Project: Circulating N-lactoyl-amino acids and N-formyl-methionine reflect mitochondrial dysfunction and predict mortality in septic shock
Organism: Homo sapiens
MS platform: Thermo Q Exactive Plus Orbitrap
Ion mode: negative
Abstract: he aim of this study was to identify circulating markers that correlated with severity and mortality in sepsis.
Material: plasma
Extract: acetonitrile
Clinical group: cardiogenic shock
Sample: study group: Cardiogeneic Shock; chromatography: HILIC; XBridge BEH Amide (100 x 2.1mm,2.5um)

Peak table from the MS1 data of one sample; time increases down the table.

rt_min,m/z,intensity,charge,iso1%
6.46,220.945,4.8e4,-,-
6.46,704.919,4.3e4,-,-
6.46,564.874,4.2e4,-,-
6.46,416.900,4.1e4,-,-
6.46,122.036,4.0e4,-,-
6.46,127.015,3.1e4,-,-
6.46,184.073,3.0e4,-,-
6.46,108.020,2.8e4,-,-
6.46,311.097,2.6e4,-,-
6.46,150.002,2.6e4,-,-
6.48,154.947,1.5e5,-,-
6.48,580.905,5.5e4,-,-
6.48,412.167,3.7e4,-,-
6.48,166.062,3.6e4,-,-
6.48,286.916,2.9e4,-,-
6.48,139.026,2.8e4,-,-
6.48,450.923,2.7e4,-,-
6.48,426.962,2.4e4,-,-
6.48,368.919,2.3e4,-,-
6.48,102.028,2.2e4,-,-
6.48,158.970,2.1e4,-,-
6.48,233.155,2.1e4,-,-
6.50,344.006,3.7e5,-,-
6.50,114.020,1.2e5,-,-
6.50,318.020,8.6e4,-,-
6.50,74.025,8.6e4,-,-
6.50,365.988,8.5e4,-,-
6.50,126.020,3.1e4,-,-
6.52,296.038,7.8e5,-,-
6.52,274.105,2.6e5,-,-
6.52,91.030,2.2e5,-,-
6.52,306.910,1.7e5,-,-
6.52,117.929,1.1e5,-,-
6.52,103.004,9.6e4,-,-
6.52,109.041,7.8e4,-,-
6.52,110.036,2.8e4,-,-
6.54,238.891,6.4e5,-,-
6.54,173.009,6.3e5,-,-
6.54,260.873,6.2e5,-,-
6.54,88.988,5.3e5,-,-
6.54,98.965,4.7e5,-,-
6.54,97.960,4.3e5,-,-
6.54,282.948,4.1e5,-,-
6.54,129.019,3.8e5,-,-
6.54,191.020,3.4e5,-,-
6.54,402.805,3.0e5,-,-
6.54,342.876,2.8e5,-,-
6.54,240.938,2.6e5,-,-
6.54,190.036,2.5e5,-,-
6.54,380.823,2.1e5,-,-
6.54,79.957,2.1e5,-,-
6.54,322.941,1.9e5,-,-
6.54,120.938,1.9e5,-,-
6.54,114.933,1.8e5,-,-
6.54,484.808,1.4e5,-,-
6.54,411.020,1.3e5,-,-
6.54,136.953,1.1e5,-,-
6.54,373.009,1.1e5,-,-
6.54,180.942,9.1e4,-,-
6.54,632.205,8.7e4,-,-
6.54,202.941,8.3e4,-,-
6.54,433.002,7.8e4,-,-
6.54,142.051,6.3e4,-,-
6.54,454.984,6.0e4,-,-
6.54,134.916,5.4e4,-,-
6.54,95.952,5.4e4,-,-
6.54,192.911,4.0e4,-,-
6.54,239.871,3.7e4,-,-
6.54,298.922,3.3e4,-,-
6.54,227.104,3.2e4,-,-
6.54,322.884,3.0e4,-,-
6.54,137.996,2.3e4,-,-
6.54,558.969,2.2e4,-,-
6.57,343.995,4.7e5,-,-
6.57,143.915,1.4e5,-,-
6.57,141.074,1.3e5,-,-
6.57,382.869,1.2e5,-,-
6.57,149.009,1.2e5,-,-
6.57,240.871,9.9e4,-,-
6.57,448.841,7.8e4,-,-
6.57,224.906,6.6e4,-,-
6.57,234.872,6.6e4,-,-
6.57,237.871,6.3e4,-,-
6.57,464.872,5.9e4,-,-
6.57,506.882,5.2e4,-,-
6.57,262.869,4.8e4,-,-
6.57,158.935,4.5e4,-,-
6.57,236.871,4.4e4,-,-
6.57,476.966,4.3e4,-,-
6.57,236.953,4.1e4,-,-
6.57,366.838,3.5e4,-,-
6.57,242.985,3.5e4,-,-
6.57,84.951,3.2e4,-,-
6.57,82.041,2.0e4,-,-
6.59,194.906,5.8e5,-,-
6.59,364.951,9.5e4,-,-
6.59,195.906,9.0e4,-,-
6.59,404.944,7.5e4,-,-
6.59,346.902,6.4e4,-,-
6.59,470.916,6.3e4,-,-
